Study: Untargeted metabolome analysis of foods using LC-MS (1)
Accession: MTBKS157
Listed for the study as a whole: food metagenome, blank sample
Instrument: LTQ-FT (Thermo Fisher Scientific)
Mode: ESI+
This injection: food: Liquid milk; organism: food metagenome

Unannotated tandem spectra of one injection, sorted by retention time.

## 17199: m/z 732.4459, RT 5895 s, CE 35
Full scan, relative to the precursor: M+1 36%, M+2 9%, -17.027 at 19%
strong (>30%): 715.2005 611.1914
medium (5-30%): 507.3988 477.2833
weak (<5%): 567.5178

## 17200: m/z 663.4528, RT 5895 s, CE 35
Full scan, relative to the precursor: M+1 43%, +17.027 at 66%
strong (>30%): 608.4315 607.8126 552.3615
medium (5-30%): 551.2307 496.3597

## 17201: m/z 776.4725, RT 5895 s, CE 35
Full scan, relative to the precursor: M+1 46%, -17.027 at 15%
strong (>30%): 759.2141 655.3361
medium (5-30%): 414.9302 329.0897 477.4328
weak (<5%): 551.1536 687.3821 709.6620 521.2125 740.9258

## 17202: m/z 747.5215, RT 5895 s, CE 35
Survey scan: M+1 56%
strong (>30%): 663.5205
medium (5-30%): 612.4035 730.5941 729.7309 611.4749 508.2347 400.1835 282.2959 269.1271 357.2360

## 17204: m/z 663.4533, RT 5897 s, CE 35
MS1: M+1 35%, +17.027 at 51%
strong (>30%): 607.3230 551.3326
medium (5-30%): 495.3702

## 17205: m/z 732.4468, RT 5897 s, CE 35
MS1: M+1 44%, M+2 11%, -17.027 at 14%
strong (>30%): 611.2880 715.2836
medium (5-30%): 507.3684

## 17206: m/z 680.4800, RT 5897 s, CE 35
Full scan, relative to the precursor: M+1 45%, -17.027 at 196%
strong (>30%): 646.1614 663.1813 577.4828 663.9667 289.1123 628.0078 619.7261 633.7084 643.9365
medium (5-30%): 398.1228

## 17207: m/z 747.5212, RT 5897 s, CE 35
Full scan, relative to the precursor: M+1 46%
strong (>30%): 663.3030 612.4329
medium (5-30%): 585.5455 478.2900 584.4920 729.6862
weak (<5%): 405.3274 420.2891 507.1880 607.4130

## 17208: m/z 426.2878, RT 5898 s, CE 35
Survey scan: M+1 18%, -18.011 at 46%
strong (>30%): 408.2527 195.2084
medium (5-30%): 219.9410 400.3264 409.7291 339.2705 384.6759 132.9498 338.0777 274.3112

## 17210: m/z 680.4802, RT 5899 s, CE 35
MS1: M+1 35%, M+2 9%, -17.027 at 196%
strong (>30%): 671.4344 429.4041
medium (5-30%): 444.3004 566.2879 361.4156

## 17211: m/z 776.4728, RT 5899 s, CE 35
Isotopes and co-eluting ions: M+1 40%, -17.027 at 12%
strong (>30%): 655.3145 759.2916
medium (5-30%): 551.2332 477.0675 741.1783
weak (<5%): 709.4295 758.6780

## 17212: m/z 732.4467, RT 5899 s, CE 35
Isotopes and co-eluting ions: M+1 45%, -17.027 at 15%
strong (>30%): 715.2085 716.2820 611.2844 612.3450
weak (<5%): 373.0900 522.6626 483.3939 520.6910 521.4304

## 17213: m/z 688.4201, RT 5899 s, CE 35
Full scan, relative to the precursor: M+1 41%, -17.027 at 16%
strong (>30%): 672.2737 568.1750 671.5687
medium (5-30%): 567.1241 463.4290
weak (<5%): 478.3197

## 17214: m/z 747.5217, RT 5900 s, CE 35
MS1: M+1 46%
strong (>30%): 731.8583 664.1765 681.1378 597.6473
medium (5-30%): 555.0214

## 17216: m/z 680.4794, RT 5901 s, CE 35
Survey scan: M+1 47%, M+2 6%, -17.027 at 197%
strong (>30%): 663.5956 662.6371 209.2258 550.0980
medium (5-30%): 594.3447

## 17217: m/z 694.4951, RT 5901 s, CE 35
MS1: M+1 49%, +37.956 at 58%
strong (>30%): 664.3983
medium (5-30%): 663.5377
weak (<5%): 608.4653

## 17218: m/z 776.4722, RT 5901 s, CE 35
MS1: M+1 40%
strong (>30%): 759.3074 655.4472
medium (5-30%): 654.8163 435.0094 523.4326 329.2764 567.0540
weak (<5%): 352.7771 477.1362 758.5967

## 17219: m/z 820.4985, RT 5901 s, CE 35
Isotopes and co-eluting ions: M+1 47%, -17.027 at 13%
strong (>30%): 803.4615 699.2424
medium (5-30%): 802.7261 734.4581 445.1616 477.3770
weak (<5%): 247.0394 353.1332 371.2661 802.0999

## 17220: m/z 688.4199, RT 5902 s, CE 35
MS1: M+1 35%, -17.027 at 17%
strong (>30%): 672.2964 568.2332 567.2883 671.3104
weak (<5%): 628.6337 463.2365

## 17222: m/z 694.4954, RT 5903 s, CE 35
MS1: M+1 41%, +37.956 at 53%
strong (>30%): 664.3400
medium (5-30%): 663.4755
weak (<5%): 608.1579

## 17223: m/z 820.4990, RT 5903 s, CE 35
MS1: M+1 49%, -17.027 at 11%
strong (>30%): 802.9178 803.5233 699.2905
medium (5-30%): 477.2955 761.2407 551.2605 763.1392 753.7878 609.0303 595.2931

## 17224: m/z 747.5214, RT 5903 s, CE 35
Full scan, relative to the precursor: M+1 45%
strong (>30%): 663.5446 664.2933 608.1106 717.1966 713.7969
medium (5-30%): 319.6680 354.1485 731.6627 730.8963

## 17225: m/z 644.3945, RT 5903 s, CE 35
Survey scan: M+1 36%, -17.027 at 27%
strong (>30%): 627.2178 523.1938
medium (5-30%): 419.0742
weak (<5%): 626.4119

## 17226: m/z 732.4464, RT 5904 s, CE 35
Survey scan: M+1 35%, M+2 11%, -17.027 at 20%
strong (>30%): 716.3093 612.2981 715.1546 611.3031
medium (5-30%): 391.4344 507.2035
weak (<5%): 478.4677 328.6556

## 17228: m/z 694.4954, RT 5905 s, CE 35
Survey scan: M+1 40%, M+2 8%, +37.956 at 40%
strong (>30%): 663.4810
medium (5-30%): 607.3275

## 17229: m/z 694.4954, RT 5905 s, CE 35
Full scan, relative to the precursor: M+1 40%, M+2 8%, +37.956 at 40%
strong (>30%): 664.4577
medium (5-30%): 663.4887
weak (<5%): 608.3992

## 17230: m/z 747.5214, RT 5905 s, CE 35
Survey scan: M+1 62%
strong (>30%): 664.4232
medium (5-30%): 403.4812 613.3171 612.5042 696.6738 620.6065 562.6999 509.5604

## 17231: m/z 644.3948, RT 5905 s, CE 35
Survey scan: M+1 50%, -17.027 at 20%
strong (>30%): 523.2243 627.2674
medium (5-30%): 419.1781 626.6135
weak (<5%): 459.3180

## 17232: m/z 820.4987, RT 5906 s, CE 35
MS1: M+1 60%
strong (>30%): 803.3350 699.3112
medium (5-30%): 802.6089
weak (<5%): 329.3301 655.4825 415.1526 565.6766 653.3420

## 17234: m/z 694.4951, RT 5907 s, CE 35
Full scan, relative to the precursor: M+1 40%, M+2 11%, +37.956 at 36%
strong (>30%): 663.3822
medium (5-30%): 607.3604

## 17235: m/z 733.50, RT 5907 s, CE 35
strong (>30%): 716.2061 611.3936 612.2227
medium (5-30%): 714.9088 573.3209 327.0590 507.9901 415.2731 477.9909
weak (<5%): 626.5092

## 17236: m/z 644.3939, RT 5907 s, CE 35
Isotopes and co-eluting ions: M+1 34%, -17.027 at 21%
strong (>30%): 627.2971 523.2368
medium (5-30%): 418.7004

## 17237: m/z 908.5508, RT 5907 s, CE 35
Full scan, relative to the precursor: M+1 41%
strong (>30%): 891.5004 521.1950
medium (5-30%): 338.8559 355.2921 787.1324 890.5335 416.7912 373.1582 720.5242 802.8203

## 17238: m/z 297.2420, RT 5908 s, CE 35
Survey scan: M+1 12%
strong (>30%): 279.3069 239.2527
medium (5-30%): 197.0292 280.9080 139.0097 261.3013 253.3035
weak (<5%): 211.1472 221.2738 183.1236

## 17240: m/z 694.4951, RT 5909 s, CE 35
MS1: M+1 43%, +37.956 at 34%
strong (>30%): 663.3870
medium (5-30%): 607.3239

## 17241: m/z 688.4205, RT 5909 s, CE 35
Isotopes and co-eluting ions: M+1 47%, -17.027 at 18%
strong (>30%): 671.3234 567.3254
medium (5-30%): 670.6000 463.0670
weak (<5%): 477.3628

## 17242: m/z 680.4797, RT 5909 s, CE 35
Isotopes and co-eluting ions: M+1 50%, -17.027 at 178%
strong (>30%): 662.8920 611.4097 663.6421
medium (5-30%): 300.0009 645.4569 553.4081 585.2032 633.6138 676.0054 361.9539

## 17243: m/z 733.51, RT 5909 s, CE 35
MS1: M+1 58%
strong (>30%): 612.3695 716.5078 715.6141 611.3403
medium (5-30%): 357.4044 507.2062 330.1902 686.8562
weak (<5%): 706.2456 479.7128

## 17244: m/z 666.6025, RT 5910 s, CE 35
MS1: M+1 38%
strong (>30%): 610.3752 649.1129 434.3889 553.7573 542.1227 471.1860 554.5176 606.7667
medium (5-30%): 510.2330 544.0242

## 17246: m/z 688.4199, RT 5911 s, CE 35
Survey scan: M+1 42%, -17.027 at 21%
strong (>30%): 567.1979 671.1785
medium (5-30%): 463.3964

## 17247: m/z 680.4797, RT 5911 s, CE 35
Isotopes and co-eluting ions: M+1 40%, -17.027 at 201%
strong (>30%): 664.0615 532.3919 556.9807
medium (5-30%): 640.3587 586.2657 353.6699 441.4167 343.1744 429.3459 383.2728

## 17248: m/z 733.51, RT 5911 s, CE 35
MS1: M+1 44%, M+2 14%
strong (>30%): 716.4699 715.8098 612.2815
medium (5-30%): 715.0657 611.2359 672.2079 478.4269 507.1227 364.2733 508.0898

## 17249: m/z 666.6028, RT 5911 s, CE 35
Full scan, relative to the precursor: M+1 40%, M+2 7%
strong (>30%): 610.1633 648.6338 553.5331
medium (5-30%): 554.4431 626.0432 227.0862 608.8314 400.1773 551.9125 495.4728

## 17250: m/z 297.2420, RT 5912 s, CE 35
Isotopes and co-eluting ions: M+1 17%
strong (>30%): 279.1295
medium (5-30%): 239.2867 197.1650 139.0535
weak (<5%): 255.0055 211.2645 165.0804

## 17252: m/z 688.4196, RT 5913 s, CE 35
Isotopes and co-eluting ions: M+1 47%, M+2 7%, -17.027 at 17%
strong (>30%): 567.2291 671.3978
medium (5-30%): 463.4069 215.1165 221.0002 670.1496

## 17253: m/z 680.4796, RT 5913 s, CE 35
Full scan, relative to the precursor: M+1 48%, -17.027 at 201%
strong (>30%): 289.0047 654.6086 644.8120 646.6621 663.3474 649.5428 473.5413 536.5295 321.0751 436.2311

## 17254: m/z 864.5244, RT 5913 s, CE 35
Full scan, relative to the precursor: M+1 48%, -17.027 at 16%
strong (>30%): 847.2874 743.3036
medium (5-30%): 477.2923 611.3405 521.3886 329.2187
weak (<5%): 639.2554 372.9924 352.9931 714.4019

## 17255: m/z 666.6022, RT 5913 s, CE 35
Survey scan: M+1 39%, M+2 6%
strong (>30%): 311.3531 554.3823
medium (5-30%): 553.2504 258.1802 610.5782 406.6734 451.9293

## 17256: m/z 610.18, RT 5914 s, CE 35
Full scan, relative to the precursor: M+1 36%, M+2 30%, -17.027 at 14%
strong (>30%): 355.1988
medium (5-30%): 266.9593 577.0060 281.1544 415.1975
weak (<5%): 489.0826 371.1165

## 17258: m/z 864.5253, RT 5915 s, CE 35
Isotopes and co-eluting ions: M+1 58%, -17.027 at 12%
strong (>30%): 847.3361 743.2990
medium (5-30%): 521.0873 611.3277 477.2153 637.0566 329.2589 838.7404 638.8563 431.3874

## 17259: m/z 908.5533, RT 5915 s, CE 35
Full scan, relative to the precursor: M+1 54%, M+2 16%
strong (>30%): 891.4118 787.4935
medium (5-30%): 329.2748 565.1639 881.0267 776.3187 477.5421 431.1805 505.3812 889.7713

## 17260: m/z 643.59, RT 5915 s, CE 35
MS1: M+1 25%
strong (>30%): 572.7796 583.3651 609.7877 625.7145
medium (5-30%): 522.7808 410.4202 421.2332 372.3891 288.2889 439.5064

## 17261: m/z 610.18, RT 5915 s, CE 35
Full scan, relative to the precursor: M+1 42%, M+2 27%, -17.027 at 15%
strong (>30%): 355.1458
medium (5-30%): 267.0900 371.1890 221.1884 553.3914
weak (<5%): 576.9852 281.3106 406.8317

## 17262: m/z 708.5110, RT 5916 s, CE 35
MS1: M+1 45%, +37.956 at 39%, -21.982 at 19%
strong (>30%): 663.4114
medium (5-30%): 607.4005

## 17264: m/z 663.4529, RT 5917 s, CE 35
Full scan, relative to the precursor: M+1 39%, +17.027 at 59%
strong (>30%): 608.4731 552.4222 607.5714
medium (5-30%): 551.4599 496.5209

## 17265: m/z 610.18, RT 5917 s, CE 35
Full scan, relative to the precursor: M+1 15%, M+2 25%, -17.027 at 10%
strong (>30%): 355.0849
medium (5-30%): 266.9816 281.1914 221.1106 489.0836 591.2000 500.3310
weak (<5%): 593.7626 285.1197 592.6223

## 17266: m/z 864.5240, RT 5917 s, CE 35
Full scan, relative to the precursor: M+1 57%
strong (>30%): 847.3082 743.3472
medium (5-30%): 639.5611 401.4514 477.3845 615.6405 829.1518
weak (<5%): 727.7692 788.4318 463.4358

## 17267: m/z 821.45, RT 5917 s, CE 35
strong (>30%): 803.1310 804.2781 699.3575 596.1270 700.1943
medium (5-30%): 521.3892 593.3080 697.3664 495.0767 449.2662

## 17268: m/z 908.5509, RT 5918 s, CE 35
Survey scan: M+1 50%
strong (>30%): 891.3707 787.4064 348.9453 837.5087 820.7526
medium (5-30%): 821.9822 743.4749 549.5418 655.3417 785.1752

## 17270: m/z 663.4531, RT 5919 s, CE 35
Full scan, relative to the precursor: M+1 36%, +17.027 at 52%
strong (>30%): 607.3317 551.3511
medium (5-30%): 495.3819

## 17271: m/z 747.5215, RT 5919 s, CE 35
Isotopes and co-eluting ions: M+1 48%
strong (>30%): 663.5007
medium (5-30%): 676.2900 729.4066 679.1974 508.3499 712.5516 249.1495

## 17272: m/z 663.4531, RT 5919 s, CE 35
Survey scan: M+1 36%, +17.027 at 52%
strong (>30%): 608.4276 552.2750 607.3571
medium (5-30%): 551.3154
weak (<5%): 496.3795

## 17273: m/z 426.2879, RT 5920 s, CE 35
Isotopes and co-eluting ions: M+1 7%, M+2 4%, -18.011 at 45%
strong (>30%): 408.3375 357.1136
medium (5-30%): 233.0339 295.0455 332.2956 146.9586 269.0771

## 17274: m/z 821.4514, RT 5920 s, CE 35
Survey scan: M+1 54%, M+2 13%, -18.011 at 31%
strong (>30%): 804.2768 699.3774 700.3870 803.2719
medium (5-30%): 473.9593 639.6298 478.2625 610.7795 327.9940 775.2723

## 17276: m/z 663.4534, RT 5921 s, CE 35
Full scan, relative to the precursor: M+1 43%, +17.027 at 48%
strong (>30%): 607.3110 551.3951
weak (<5%): 495.4153

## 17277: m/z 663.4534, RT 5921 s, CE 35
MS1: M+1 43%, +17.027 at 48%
strong (>30%): 608.4407 552.0726
medium (5-30%): 607.3988 552.7772
weak (<5%): 496.2804 495.1594

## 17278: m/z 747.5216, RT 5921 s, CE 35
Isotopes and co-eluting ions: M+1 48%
strong (>30%): 663.4647
medium (5-30%): 716.2552 607.3920 729.4647 612.2166 508.3674 689.9490 629.4555
weak (<5%): 464.3679

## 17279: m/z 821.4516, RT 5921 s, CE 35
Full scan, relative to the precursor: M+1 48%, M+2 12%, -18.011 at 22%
strong (>30%): 699.3234 804.4088 803.3696 802.6805 700.1912
medium (5-30%): 479.1459 286.2564 329.0960 760.1017 401.4152

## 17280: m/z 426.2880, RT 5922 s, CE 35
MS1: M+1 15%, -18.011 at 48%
strong (>30%): 408.1245 182.9211 391.1518
medium (5-30%): 330.1461 375.2422 281.2058 223.0304 380.1661 372.7465 385.0093

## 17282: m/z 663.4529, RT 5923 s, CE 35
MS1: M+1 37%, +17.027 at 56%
strong (>30%): 607.3250 551.2850
medium (5-30%): 495.2963

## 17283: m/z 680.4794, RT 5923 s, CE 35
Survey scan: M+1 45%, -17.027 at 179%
strong (>30%): 663.3702 506.9969 662.2563 624.2194 620.3118 581.2139 622.4341 332.2278 592.4836 381.9804

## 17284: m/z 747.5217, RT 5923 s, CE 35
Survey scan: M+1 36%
strong (>30%): 663.2142 729.4504 730.2050 663.8372
medium (5-30%): 507.4458 607.6550 537.5359 248.1999 710.8620 547.1756

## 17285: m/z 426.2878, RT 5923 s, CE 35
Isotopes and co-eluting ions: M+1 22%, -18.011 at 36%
strong (>30%): 383.8868 408.3712 407.3118 379.8352 385.1808 409.3668 249.1811 339.2850 211.2340
medium (5-30%): 366.4381

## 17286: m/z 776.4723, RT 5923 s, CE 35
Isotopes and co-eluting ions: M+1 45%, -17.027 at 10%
strong (>30%): 759.2546 655.2609
medium (5-30%): 551.1838 415.6606 310.9719
weak (<5%): 477.1795 463.0569 524.4868 711.9202 567.2504

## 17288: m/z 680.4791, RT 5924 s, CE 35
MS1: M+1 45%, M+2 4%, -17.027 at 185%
strong (>30%): 590.4326 329.0982 663.1202 478.3453 608.4003 560.5003 361.2239
medium (5-30%): 651.4805

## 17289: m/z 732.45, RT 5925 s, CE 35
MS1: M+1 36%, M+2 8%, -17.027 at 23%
strong (>30%): 715.0250 611.2009
medium (5-30%): 715.6437 507.4010 523.0278 329.0605 265.2234 263.1547 683.4737 286.7156

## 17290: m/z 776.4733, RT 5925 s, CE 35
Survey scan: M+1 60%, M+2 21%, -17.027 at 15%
strong (>30%): 759.1757 655.3726
medium (5-30%): 365.1487 654.6979 477.3273 747.5080
weak (<5%): 271.0399 715.3304 479.2657 551.5132

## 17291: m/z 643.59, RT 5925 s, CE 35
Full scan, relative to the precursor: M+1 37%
strong (>30%): 625.4442 372.2271 390.3992 549.0159 432.2077 527.5955 610.8624 333.0729 597.1683
medium (5-30%): 353.3854

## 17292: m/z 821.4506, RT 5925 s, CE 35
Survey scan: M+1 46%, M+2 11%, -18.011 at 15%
strong (>30%): 804.1624 700.3618
medium (5-30%): 805.2643 656.5888 789.4301 403.9858 701.3642 241.9782 585.0349 785.5899

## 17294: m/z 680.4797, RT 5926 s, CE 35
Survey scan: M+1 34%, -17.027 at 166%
strong (>30%): 663.3788 662.4420 574.0786
medium (5-30%): 451.1548 648.9854 493.2726 444.3113 621.0407 661.7017 293.7567

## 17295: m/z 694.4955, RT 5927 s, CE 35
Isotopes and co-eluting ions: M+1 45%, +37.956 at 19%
strong (>30%): 664.4609
medium (5-30%): 663.7089 608.4597

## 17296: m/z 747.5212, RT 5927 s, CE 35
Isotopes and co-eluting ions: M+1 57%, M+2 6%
strong (>30%): 664.5030
medium (5-30%): 663.4628 368.3465 382.2578
weak (<5%): 354.3929 389.6678 658.6107 387.0555 689.3799

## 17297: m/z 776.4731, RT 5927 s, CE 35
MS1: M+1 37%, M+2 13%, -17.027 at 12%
strong (>30%): 759.2619 655.1799
medium (5-30%): 551.2175 655.9500
weak (<5%): 253.0617

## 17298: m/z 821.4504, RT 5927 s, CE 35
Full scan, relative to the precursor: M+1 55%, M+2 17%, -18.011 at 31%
strong (>30%): 804.3553 805.5972 700.3672
medium (5-30%): 785.5605 772.1245 375.0115 698.4775 658.0424 786.3683 656.3439

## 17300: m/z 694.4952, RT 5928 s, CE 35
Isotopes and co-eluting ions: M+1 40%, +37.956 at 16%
strong (>30%): 664.4112 663.5269
medium (5-30%): 608.3629

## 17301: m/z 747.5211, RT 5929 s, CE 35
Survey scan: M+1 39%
strong (>30%): 664.2271 730.6069 695.6322
medium (5-30%): 645.1752 431.3362

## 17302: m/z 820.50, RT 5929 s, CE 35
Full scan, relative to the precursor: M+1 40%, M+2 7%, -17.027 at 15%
strong (>30%): 803.3101 699.2728 802.4951
medium (5-30%): 784.6470 556.0862 477.2964 715.3123 329.3047 431.3940 463.5036

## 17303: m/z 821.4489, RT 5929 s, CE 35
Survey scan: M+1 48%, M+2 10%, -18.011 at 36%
strong (>30%): 804.4277
medium (5-30%): 700.5170 803.5128 786.5084 701.2809 699.7278 685.4907 785.5878 478.3129 805.3875

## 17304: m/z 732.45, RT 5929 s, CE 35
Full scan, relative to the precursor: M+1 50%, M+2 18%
strong (>30%): 715.2939 611.3701
medium (5-30%): 507.3328 656.5257 567.3740
weak (<5%): 268.9018 700.6317 416.9152

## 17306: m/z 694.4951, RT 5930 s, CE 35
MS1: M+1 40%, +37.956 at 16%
strong (>30%): 663.4416
medium (5-30%): 607.4214

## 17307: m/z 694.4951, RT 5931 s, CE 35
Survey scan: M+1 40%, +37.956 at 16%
strong (>30%): 664.4633
medium (5-30%): 663.4874
weak (<5%): 608.3511

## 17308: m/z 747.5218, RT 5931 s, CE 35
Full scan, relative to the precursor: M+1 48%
strong (>30%): 664.3048
medium (5-30%): 686.7386 731.4031 388.2787 612.1415
weak (<5%): 722.9792

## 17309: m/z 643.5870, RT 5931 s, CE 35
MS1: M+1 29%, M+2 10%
strong (>30%): 625.2543 407.2825 437.2986
medium (5-30%): 612.5510 459.6699 549.1963 629.5729 391.1304 372.1554 610.9659

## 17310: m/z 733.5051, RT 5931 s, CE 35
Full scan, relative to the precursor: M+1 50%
strong (>30%): 717.2224 716.2090
medium (5-30%): 610.7194 613.2427 584.1872 689.5732 611.8702 567.5081 652.5335 589.8839

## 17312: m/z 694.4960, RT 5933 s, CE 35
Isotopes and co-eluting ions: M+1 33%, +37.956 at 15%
strong (>30%): 663.3362
medium (5-30%): 607.2493

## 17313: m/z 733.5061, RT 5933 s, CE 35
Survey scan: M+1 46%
strong (>30%): 716.4493 612.2651 715.7288 611.2458 714.7660
medium (5-30%): 508.1890 329.1714 521.3754 312.3842 477.2489

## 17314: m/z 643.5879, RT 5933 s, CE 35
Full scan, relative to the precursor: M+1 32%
strong (>30%): 625.3542 404.4919 455.3262
medium (5-30%): 602.4421 478.0891 588.4091 605.2742 616.1403 524.3596

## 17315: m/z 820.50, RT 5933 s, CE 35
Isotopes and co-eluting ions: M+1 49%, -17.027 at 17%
strong (>30%): 803.3244 699.3066 802.4373
medium (5-30%): 555.5844 733.6244 776.8828 675.5855 611.5502 610.9449 507.3642

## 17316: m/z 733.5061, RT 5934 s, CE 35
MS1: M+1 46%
strong (>30%): 716.2545 717.2609 612.3353 613.2010
medium (5-30%): 611.4310 479.0635 523.4310 568.3362 664.4863 579.0816

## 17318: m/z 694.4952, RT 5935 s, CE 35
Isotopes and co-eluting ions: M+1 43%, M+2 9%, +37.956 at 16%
strong (>30%): 663.4431
medium (5-30%): 607.3892

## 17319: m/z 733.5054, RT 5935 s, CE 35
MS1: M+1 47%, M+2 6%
strong (>30%): 612.3521 716.3295
medium (5-30%): 462.0663 610.9173 609.9470 507.1973 478.1573
weak (<5%): 419.3112 433.3886 504.5524

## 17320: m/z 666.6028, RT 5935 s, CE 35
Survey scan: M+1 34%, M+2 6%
strong (>30%): 610.2889 554.5851
medium (5-30%): 553.7138 258.8133 552.1218 505.1815 602.1956 595.9127 648.5222 311.2974

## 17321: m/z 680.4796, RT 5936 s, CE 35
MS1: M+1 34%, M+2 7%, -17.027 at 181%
strong (>30%): 663.2231 627.3035 663.8852 645.6422 421.4229 650.4523 537.7419 567.7317 625.4698 486.8672

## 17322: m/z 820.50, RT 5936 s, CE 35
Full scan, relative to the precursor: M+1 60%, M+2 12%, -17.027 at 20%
strong (>30%): 803.4035 699.2258
medium (5-30%): 802.6537 784.6598 595.1965 352.8573 373.2659 549.3020 311.1809
weak (<5%): 699.8530

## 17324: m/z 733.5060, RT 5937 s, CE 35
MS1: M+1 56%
strong (>30%): 716.2408 612.3782 611.4341
medium (5-30%): 715.0472 507.3411 667.7406 295.2001
weak (<5%): 329.3109 689.5218 717.7847

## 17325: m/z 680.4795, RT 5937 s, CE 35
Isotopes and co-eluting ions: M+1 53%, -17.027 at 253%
strong (>30%): 663.3342 611.5849
medium (5-30%): 579.4923 664.4853 428.5109

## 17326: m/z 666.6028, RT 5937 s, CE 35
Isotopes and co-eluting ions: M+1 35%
strong (>30%): 610.3146 609.1871
medium (5-30%): 554.4780 278.7365 628.0048 517.6002 648.6677
weak (<5%): 270.8660 564.3105

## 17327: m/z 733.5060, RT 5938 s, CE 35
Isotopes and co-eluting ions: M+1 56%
strong (>30%): 716.4541 717.3366 612.3171
medium (5-30%): 509.4988 648.3477 613.1177 505.2645 590.5369 482.2415 621.7210

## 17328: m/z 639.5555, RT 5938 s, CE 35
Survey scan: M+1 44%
strong (>30%): 389.3022 406.8776
medium (5-30%): 489.3123 621.7262 249.0335 416.9841 511.7519 611.1277 570.1016 577.4090

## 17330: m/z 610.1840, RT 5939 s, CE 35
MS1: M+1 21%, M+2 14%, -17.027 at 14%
strong (>30%): 355.0608
medium (5-30%): 267.0494 281.1146 591.6303 221.2200
weak (<5%): 577.0482 327.1917 539.4251

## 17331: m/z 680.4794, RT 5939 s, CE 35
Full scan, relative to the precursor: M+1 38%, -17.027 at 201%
strong (>30%): 506.3173 501.4423 664.4293 454.9453 430.8854 663.2711 581.8740 560.0450

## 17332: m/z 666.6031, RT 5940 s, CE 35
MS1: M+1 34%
strong (>30%): 622.4100 610.3762 617.5461 623.8941
medium (5-30%): 552.9843 554.3984 620.3907 536.0976 583.1396 609.0640

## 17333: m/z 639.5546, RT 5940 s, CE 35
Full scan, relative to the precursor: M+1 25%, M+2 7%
strong (>30%): 389.1989 621.4216 352.0961
medium (5-30%): 369.3008 611.0644 341.3774 611.8554 594.0355 603.7192 371.3033

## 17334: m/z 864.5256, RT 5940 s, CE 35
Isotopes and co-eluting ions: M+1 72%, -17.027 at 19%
strong (>30%): 847.3286 743.1048
medium (5-30%): 639.4097 847.9489 520.9545 697.2393 759.4739 468.3166 329.3353
weak (<5%): 637.0772

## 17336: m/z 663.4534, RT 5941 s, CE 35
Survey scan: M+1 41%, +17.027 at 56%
strong (>30%): 608.4562 552.3611
medium (5-30%): 607.2482 551.2957

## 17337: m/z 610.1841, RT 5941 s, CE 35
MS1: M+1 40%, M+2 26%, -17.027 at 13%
strong (>30%): 355.1158
medium (5-30%): 267.0621 577.2211 539.0945
weak (<5%): 280.7460

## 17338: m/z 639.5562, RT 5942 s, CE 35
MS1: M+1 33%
strong (>30%): 389.3008 621.4089 406.9520
medium (5-30%): 611.6375 311.3774 569.4434 415.0943 384.2229 457.2363 604.1035

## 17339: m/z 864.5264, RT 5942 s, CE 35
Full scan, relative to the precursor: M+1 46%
strong (>30%): 847.5368 743.2177 846.7847
medium (5-30%): 639.3500 520.7994 353.2036 724.7834 821.8099 417.9605 329.2313
